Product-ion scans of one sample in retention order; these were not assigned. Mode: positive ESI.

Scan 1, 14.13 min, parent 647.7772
235.0164, 9
291.1254, 12
313.2312, 5
329.1546, 18
335.1673, 18
337.1498, 7
347.1921, 7
370.2381, 7
375.3163, 8
385.1726, 37
391.2296, 7
392.1630, 4
393.1611, 5
403.2350, 5
441.2607, 100
442.2675, 23
475.3241, 9
489.3196, 9
535.3090, 9
591.2942, 41
592.3748, 14
599.3995, 4
600.6250, 6
601.3099, 11
601.4919, 6
602.5526, 5
603.2102, 8
607.3628, 4
610.3288, 6
628.3884, 6
629.2547, 5
629.5459, 5
642.3843, 12
642.8020, 7
643.3740, 9
645.3494, 18

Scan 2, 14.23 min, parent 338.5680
111.1470, 3
121.1526, 6
125.1300, 5
135.1566, 10
149.1268, 13
156.1395, 3
163.1418, 6
177.2303, 5
184.1537, 4
191.1654, 6
195.1717, 5
198.1892, 6
205.2278, 6
212.1429, 5
219.1685, 4
226.1509, 6
233.1788, 5
240.2889, 7
254.2293, 8
268.2353, 7
282.2423, 9
303.2427, 87
304.2828, 14
321.2792, 100
322.2404, 17

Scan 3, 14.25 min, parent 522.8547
210.1205, 10
270.2671, 100
271.3131, 13
272.3431, 7
280.2591, 10
283.1016, 7
299.3596, 26
327.1480, 11
331.1384, 6
338.0533, 6
349.0561, 7
351.2334, 7
365.2000, 8
367.1649, 8
380.6779, 6
394.3069, 9
409.1861, 8
433.1778, 7
443.3394, 7
447.2623, 9
463.2162, 16
464.4236, 6
475.2661, 10
475.9593, 6
478.4838, 8
480.2480, 14
489.2142, 10
495.5674, 6
503.3598, 27
504.0255, 7
504.4811, 12
504.6873, 6
505.4724, 25
506.3900, 19
507.3125, 6
521.3248, 10

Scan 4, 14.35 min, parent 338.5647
109.0814, 6
121.1357, 9
125.1366, 6
135.1494, 8
139.1319, 3
149.1633, 9
151.1379, 7
153.0645, 7
156.1459, 5
163.1546, 9
164.1671, 4
177.1884, 7
191.2090, 5
205.1500, 6
209.1317, 3
212.2004, 7
219.2137, 3
226.2374, 6
233.2280, 3
240.1608, 3
247.2269, 5
268.2105, 4
303.2828, 92
304.3014, 13
320.3198, 4
321.2871, 100
322.3152, 23

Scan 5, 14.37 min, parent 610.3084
268.9174, 9
269.9441, 4
284.9529, 7
355.0204, 100
356.0346, 29
357.0698, 17
371.1042, 4
488.9445, 3
608.4769, 9

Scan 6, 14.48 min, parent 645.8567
243.0318, 5
263.0797, 20
265.0823, 5
285.0758, 5
291.1682, 7
348.1918, 5
379.2586, 4
381.1943, 6
389.1557, 5
419.1282, 72
420.1783, 8
463.2602, 43
464.2856, 17
513.3165, 100
514.2765, 13
519.1567, 23
520.2864, 14
521.2754, 5
559.2090, 18
560.2603, 12
577.3944, 5
589.4585, 5
600.3622, 17
601.5096, 7
625.2772, 16
626.2008, 17
627.3558, 8
628.4244, 7
629.3059, 8
640.3689, 13
640.9048, 6
641.4045, 49
641.8593, 6
642.5164, 17
643.4039, 22
644.3172, 5

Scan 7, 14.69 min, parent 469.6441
168.9905, 4
175.0531, 5
197.9904, 4
211.0532, 5
223.2093, 5
227.1023, 9
239.0749, 7
270.2477, 100
270.8051, 7
271.2684, 15
275.1168, 5
287.1155, 5
294.0219, 7
300.1865, 3
307.1156, 4
328.9299, 4
330.1506, 5
337.1599, 13
339.2156, 10
359.1183, 4
370.9593, 4
373.1163, 9
375.0845, 4
378.1141, 6
385.2091, 6
392.7093, 6
393.2721, 5
399.8344, 4
408.3972, 3
420.6507, 8
421.2745, 5
424.3415, 3
426.2440, 6
435.4613, 9
445.9912, 4
453.4271, 9

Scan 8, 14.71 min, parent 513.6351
179.1156, 49
199.0841, 96
236.0222, 65
261.0844, 76
269.1780, 26
279.2405, 58
283.1158, 28
286.1508, 29
301.2715, 39
310.8657, 50
318.0842, 42
319.1155, 84
327.1816, 84
360.1780, 31
387.3963, 23
395.1155, 46
415.3045, 82
427.3342, 36
429.3405, 44
458.5601, 23
466.1152, 31
468.7898, 25
469.2133, 100
469.3696, 67
470.3031, 25
473.2406, 30
474.1782, 34
491.9599, 34
494.1484, 63
494.6603, 25
495.4903, 76
496.2490, 27
496.4005, 28
497.2460, 74
507.1144, 25
511.3235, 99

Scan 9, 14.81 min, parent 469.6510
231.0766, 24
270.2640, 53
277.0667, 27
283.0830, 45
287.0734, 28
327.1952, 22
328.1825, 37
328.6785, 24
329.1745, 39
334.7419, 43
335.1469, 29
337.1176, 26
338.0461, 27
339.1913, 100
341.1870, 45
342.7128, 25
379.2104, 25
384.2030, 32
386.2597, 27
387.1645, 24
399.7096, 23
406.1812, 38
406.7186, 43
408.2606, 28
409.3272, 41
413.1763, 38
413.6848, 31
414.2498, 28
420.7168, 23
435.2113, 28
442.1741, 30
446.3802, 34
448.6799, 26
450.6692, 31
451.0202, 45
453.3136, 36

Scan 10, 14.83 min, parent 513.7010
190.9715, 11
226.1822, 11
233.1224, 11
256.2745, 36
257.2675, 17
262.1091, 25
270.2093, 17
283.2698, 49
327.1651, 22
328.0654, 11
347.0662, 11
356.0782, 13
357.2723, 18
363.0836, 12
373.1863, 14
375.3785, 10
383.2317, 18
397.3448, 13
398.2662, 29
413.2867, 13
449.2667, 13
458.0860, 13
471.2313, 100
471.7354, 11
472.1521, 14
473.3353, 13
485.2214, 13
492.4796, 16
492.7722, 12
493.7881, 21
494.2083, 11
495.2297, 18
496.3550, 19
497.1953, 12
497.4694, 15
499.4280, 11

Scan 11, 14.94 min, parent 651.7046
196.9944, 20
217.9290, 15
260.1762, 24
329.0865, 13
355.1738, 24
363.3601, 15
366.1156, 15
389.2101, 14
393.0704, 17
400.2407, 25
409.1952, 13
447.2350, 15
453.2924, 19
467.2068, 17
470.3050, 17
481.2928, 14
497.2360, 25
503.4301, 16
524.1552, 13
525.2628, 14
527.2638, 34
528.4260, 25
545.2081, 19
553.2077, 18
584.2095, 13
595.3378, 21
601.4124, 19
603.4442, 32
613.2718, 14
617.3578, 100
633.2502, 17
633.5826, 16
634.3948, 15
640.5840, 46
649.0844, 17

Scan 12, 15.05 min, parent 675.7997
207.0219, 4
285.1711, 14
297.7731, 5
389.1066, 88
390.0388, 11
391.1718, 4
419.1343, 86
420.1290, 28
508.9285, 3
524.3344, 3
541.3184, 100
542.2262, 34
584.8654, 7
624.3032, 5
635.2431, 6
645.0879, 4
645.3232, 15
646.2029, 6
647.4630, 3
656.2413, 6
657.2868, 37
658.3102, 10
670.1484, 4
670.6160, 7

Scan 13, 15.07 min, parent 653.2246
236.0611, 10
251.1226, 14
277.1006, 10
279.1514, 11
311.3025, 7
366.2413, 6
379.2794, 7
383.2010, 32
384.2182, 7
385.2825, 6
397.1729, 22
409.2605, 5
453.2094, 6
486.1248, 6
497.1727, 9
498.2548, 6
503.1353, 7
505.1255, 6
515.2789, 77
516.2474, 17
517.2882, 100
518.3435, 40
525.2421, 6
533.2488, 69
534.2500, 14
553.1632, 7
566.7407, 6
617.3271, 5
621.3663, 5
632.3855, 8
633.4084, 7
635.3364, 58
636.2967, 16
642.3492, 7
651.4644, 36
651.5367, 6

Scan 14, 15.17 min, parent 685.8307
249.9857, 5
361.2079, 9
362.9903, 18
429.1144, 9
524.7719, 58
559.2415, 13
624.3342, 38
634.3340, 22
667.3668, 70
681.1496, 58
682.0844, 100
684.2717, 8

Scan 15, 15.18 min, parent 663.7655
495.3034, 14
496.2820, 5
551.2937, 72
552.2606, 27
553.2780, 5
607.3153, 100
607.5897, 8
608.2516, 44
609.2701, 6

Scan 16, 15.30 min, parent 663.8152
495.2157, 7
496.2544, 5
551.2604, 61
552.2460, 25
553.2850, 6
607.3218, 100
608.2632, 39
609.2748, 6

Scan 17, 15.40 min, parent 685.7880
380.7723, 100
509.1781, 63
617.4275, 60
670.2612, 10
683.2092, 35

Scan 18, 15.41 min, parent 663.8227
495.2664, 12
496.2815, 4
551.2938, 58
552.2424, 18
553.3097, 5
607.2927, 100
607.7153, 4
608.2293, 38
608.3868, 4
609.2643, 6

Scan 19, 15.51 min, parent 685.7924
310.9611, 19
336.9908, 18
350.1470, 17
350.8661, 37
445.3969, 14
458.2719, 16
466.1781, 23
539.2410, 15
545.3343, 30
553.8927, 21
560.7094, 24
561.3971, 31
569.3969, 23
583.3040, 19
589.8656, 14
599.9612, 19
611.3358, 14
615.2052, 22
621.3655, 15
627.3658, 20
630.0533, 16
644.5211, 53
659.6470, 21
666.3349, 17
669.2408, 20
676.8615, 14
677.1841, 17
677.5397, 15
678.3611, 32
680.0532, 18
680.6313, 61
680.8420, 46
681.1321, 100
681.6030, 46
682.5772, 25
683.4774, 18

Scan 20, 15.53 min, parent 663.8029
495.2388, 12
496.2926, 5
551.3011, 72
552.2869, 28
553.2859, 5
607.3237, 100
607.7541, 4
608.2855, 43
609.3065, 8

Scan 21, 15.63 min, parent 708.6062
607.2941, 22
608.3318, 11
663.3688, 100
663.6295, 6
664.3209, 45

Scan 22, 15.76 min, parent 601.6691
265.1496, 3
319.2303, 12
320.1958, 3
337.2144, 6
341.1606, 5
349.1751, 100
350.1621, 26
351.1522, 6
396.9478, 4
405.3740, 4
415.1988, 4
459.3206, 11
460.3438, 6
535.3422, 4
545.3619, 5
557.3283, 8
569.5229, 3
572.3663, 3
583.3400, 5
584.3039, 3
599.3152, 10
599.5208, 4

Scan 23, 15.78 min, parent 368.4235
130.1608, 100
131.1312, 6
158.0910, 3
164.9593, 5
171.0532, 6
194.2078, 5
200.0293, 4
200.2506, 5
203.1966, 4
208.8970, 5
213.2630, 7
214.1898, 5
256.0912, 9
257.3048, 6
266.8521, 4
267.2994, 9
268.1443, 11
293.1471, 4
294.9588, 3
307.2417, 4
312.3473, 76
313.3201, 30
323.1121, 9
324.3084, 6
325.0218, 4
341.1091, 8
352.0219, 4
352.2446, 6
352.8661, 4
355.6588, 3
365.2806, 3

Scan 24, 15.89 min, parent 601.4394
193.1273, 4
242.1783, 3
263.2356, 7
265.2599, 5
284.2498, 4
318.1812, 4
319.1544, 7
320.1468, 6
329.2536, 4
337.2852, 4
339.3245, 7
349.1508, 53
350.1813, 16
370.0536, 7
379.1783, 4
415.1714, 6
421.2526, 4
427.3478, 4
459.1200, 3
467.8656, 4
483.3578, 3
487.3762, 3
489.3221, 3
503.3022, 3
541.5846, 4
543.4457, 4
545.3450, 5
546.3403, 5
554.3460, 4
557.3375, 7
561.3326, 3
582.3590, 5
583.0762, 3
583.4031, 3
585.4078, 4
599.3644, 100

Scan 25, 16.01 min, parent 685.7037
377.1167, 33
431.0562, 24
431.2781, 22
445.1533, 24
488.2738, 47
513.2950, 27
513.7115, 22
515.4275, 24
517.2852, 26
528.2869, 27
541.2720, 23
545.3052, 27
546.6837, 38
547.4097, 23
548.2130, 41
553.3551, 29
562.2587, 23
563.2086, 42
579.3299, 23
585.7092, 25
627.7719, 29
641.2708, 31
654.3483, 30
665.4174, 24
671.8033, 28
678.3260, 28
680.5305, 38
682.0154, 55
682.6680, 70
683.1049, 100
683.3876, 98
683.6725, 30

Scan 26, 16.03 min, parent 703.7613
211.0534, 4
285.1031, 14
389.1585, 94
389.8035, 6
390.1292, 17
391.0748, 5
400.9969, 5
419.1906, 82
420.1792, 19
421.6635, 6
533.8031, 7
560.8344, 7
569.3213, 100
570.3131, 33
584.1470, 6
626.7103, 4
673.2338, 6
673.4645, 7
674.3253, 11
677.1782, 8
685.3696, 50
686.4396, 19
693.1157, 6
693.7718, 7
695.9124, 8
696.1080, 13
696.7908, 8
697.0478, 17
697.4286, 34
697.7850, 6
698.0660, 4
698.9041, 13
699.1539, 10
699.4138, 26
699.7217, 11
701.5449, 9

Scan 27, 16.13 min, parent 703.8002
285.1697, 15
378.8003, 28
389.1335, 100
390.1946, 15
408.8655, 11
415.1157, 20
419.1803, 84
435.2722, 12
483.3035, 10
492.7419, 10
495.8999, 11
496.2717, 15
552.4299, 19
569.3708, 100
570.3053, 44
571.4000, 14
583.9595, 13
584.3975, 25
596.7407, 10
599.0939, 15
611.8969, 14
641.2717, 14
641.7137, 14
648.7408, 22
659.4922, 11
665.3923, 13
670.4130, 24
673.3362, 15
674.3066, 11
674.5552, 10
685.3557, 24
686.4199, 35
687.3887, 12
687.8659, 18
691.7715, 13
701.6700, 15

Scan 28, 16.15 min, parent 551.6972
270.0062, 19
287.1035, 60
297.0913, 18
298.2867, 38
299.2991, 19
303.0217, 26
312.3290, 48
313.1514, 24
335.0241, 19
344.3967, 29
371.1680, 17
381.2405, 27
387.1471, 24
391.1176, 23
393.1319, 21
397.2382, 44
419.2407, 43
425.1395, 76
434.1157, 22
449.1472, 21
463.1279, 20
464.3975, 24
465.2989, 28
467.1780, 20
474.2093, 18
480.3345, 19
483.5865, 21
489.2780, 20
516.3772, 22
521.3031, 19
532.4524, 21
533.6199, 22
534.5298, 55
535.3117, 25
535.4704, 20
549.4803, 100

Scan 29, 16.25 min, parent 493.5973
269.0765, 11
381.2393, 100
382.2330, 19

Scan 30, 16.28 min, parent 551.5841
213.9642, 6
227.1389, 6
239.1988, 7
240.1276, 6
243.1108, 7
298.3341, 18
313.2153, 16
343.2243, 9
344.2007, 10
356.8044, 6
379.2146, 6
381.2080, 7
394.1912, 10
405.0949, 6
424.3759, 8
425.1919, 32
436.1308, 10
463.3963, 24
464.3716, 14
465.1749, 47
466.3222, 12
479.0516, 6
482.2422, 6
492.1958, 6
504.7010, 7
508.2476, 6
513.1173, 7
520.2419, 7
532.4301, 7
533.2802, 16
534.4905, 43
534.9702, 6
535.2385, 12
536.3284, 11
549.4353, 100
549.5818, 10

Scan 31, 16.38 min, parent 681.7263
243.0706, 5
251.1568, 14
258.9524, 5
267.3162, 4
279.1305, 7
393.2036, 8
394.1245, 4
410.9686, 4
411.2213, 8
466.2095, 4
487.3036, 5
511.1719, 4
518.1780, 4
518.8035, 4
543.3027, 36
544.2179, 16
545.2851, 18
546.2458, 13
548.1201, 5
560.7826, 5
561.2946, 100
561.7688, 4
562.2886, 19
634.9908, 5
647.7720, 4
663.3264, 40
664.2982, 23
665.3195, 7
679.5046, 12

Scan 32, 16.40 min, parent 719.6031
320.3463, 6
342.2029, 10
371.1988, 10
375.2827, 5
395.2094, 5
397.2981, 8
408.8352, 6
432.8031, 7
435.9618, 8
473.1156, 10
479.4738, 8
547.2974, 8
583.9301, 5
584.9831, 11
611.8345, 5
617.9282, 10
628.7738, 7
668.3638, 7
672.2891, 8
675.3969, 7
686.0274, 5
691.3664, 6
691.9907, 5
705.9001, 9
706.3385, 5
713.4359, 14
713.6368, 38
713.9140, 21
714.4125, 10
715.4637, 8
716.1195, 31
716.4119, 39
716.7247, 100
717.0862, 67
717.5466, 24
717.7848, 16

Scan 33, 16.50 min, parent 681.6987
251.1516, 7
307.2256, 9
341.4194, 7
393.3127, 10
411.3826, 7
430.8657, 8
437.1756, 6
505.3354, 8
511.2507, 6
512.0535, 7
525.2448, 8
538.8018, 11
542.9653, 11
543.2537, 65
545.3435, 50
546.3740, 18
553.2390, 10
561.2296, 62
561.3610, 9
562.3164, 23
568.2377, 12
582.8581, 7
597.2424, 13
610.0532, 7
613.3222, 9
651.5013, 7
651.7773, 7
662.3854, 11
663.3223, 56
663.6529, 7
664.1658, 15
674.9595, 9
675.7719, 9
677.1238, 100
677.3812, 44
679.5380, 87

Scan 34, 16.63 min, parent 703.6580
419.1561, 10
551.3282, 3
569.3503, 26
570.2961, 9
684.6312, 4
699.4054, 8
700.0091, 4
701.4556, 100
701.7645, 70
702.1006, 42

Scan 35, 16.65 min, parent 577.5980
231.0533, 10
246.1781, 11
299.2725, 16
300.9622, 12
308.0844, 10
309.2118, 11
319.2890, 10
321.1576, 13
338.1389, 13
341.2141, 13
342.1781, 12
393.1411, 8
394.2733, 18
407.8751, 10
410.2094, 9
419.2794, 10
427.2656, 18
430.0846, 11
452.3659, 12
456.0230, 12
465.3034, 18
481.2721, 12
484.5246, 8
502.3268, 10
516.3927, 14
535.4214, 19
541.1714, 20
544.4290, 9
549.2717, 9
550.2413, 9
558.5103, 10
559.2631, 21
559.4194, 12
560.3359, 14
561.3187, 19
575.3099, 100

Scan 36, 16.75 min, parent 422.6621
134.0954, 8
148.1359, 11
162.0997, 3
322.2655, 9
336.2530, 100
337.2380, 30
338.2609, 5
350.2989, 13
351.2848, 11
364.3137, 4

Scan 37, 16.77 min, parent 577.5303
169.0315, 50
185.0535, 44
190.1778, 49
206.2406, 41
236.2546, 53
239.1587, 68
254.2091, 44
262.0222, 46
265.1779, 61
279.1127, 51
301.0590, 100
319.1384, 39
336.0531, 43
338.8657, 31
340.3350, 54
363.1471, 33
399.2408, 33
419.1883, 42
463.2541, 33
474.2721, 44
477.2464, 37
502.4593, 55
515.3170, 45
517.3549, 31
531.0539, 46
536.2170, 42
543.3656, 32
544.5842, 29
558.3394, 35
559.2759, 39
559.4363, 38
560.2848, 61
561.2483, 42
563.9601, 33
575.4567, 56
576.0289, 72

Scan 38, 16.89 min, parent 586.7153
474.2864, 54
475.2495, 13
476.2904, 3
530.2871, 100
531.2697, 31
532.3173, 5

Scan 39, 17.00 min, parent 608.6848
237.0214, 26
269.0315, 53
289.1782, 30
318.2719, 31
336.1779, 24
338.0530, 19
339.2836, 23
354.2408, 19
354.9589, 100
355.2000, 33
359.0645, 33
381.1526, 34
393.1774, 21
409.3032, 18
417.3031, 23
451.2107, 17
453.4063, 22
462.2980, 37
478.1351, 28
480.7406, 42
490.7406, 33
495.2723, 68
509.2793, 22
517.1814, 22
519.0217, 23
531.2842, 26
547.5167, 19
551.3429, 24
552.2092, 43
563.2334, 20
567.4592, 17
571.7407, 23
576.3717, 21
581.1256, 19
589.2331, 55
604.6855, 18

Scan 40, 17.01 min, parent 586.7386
335.1348, 4
474.2701, 53
475.3061, 14
476.2831, 4
530.3204, 100
531.3005, 37
532.3171, 5

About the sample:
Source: Fungi
Instrument: amaZon X
Preparation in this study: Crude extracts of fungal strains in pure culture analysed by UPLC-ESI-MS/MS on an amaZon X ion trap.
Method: UPLC-ESI-MS/MS, amaZon X
Setting: root endosphere isolate
Material: crude extract of pure fungal culture
Project: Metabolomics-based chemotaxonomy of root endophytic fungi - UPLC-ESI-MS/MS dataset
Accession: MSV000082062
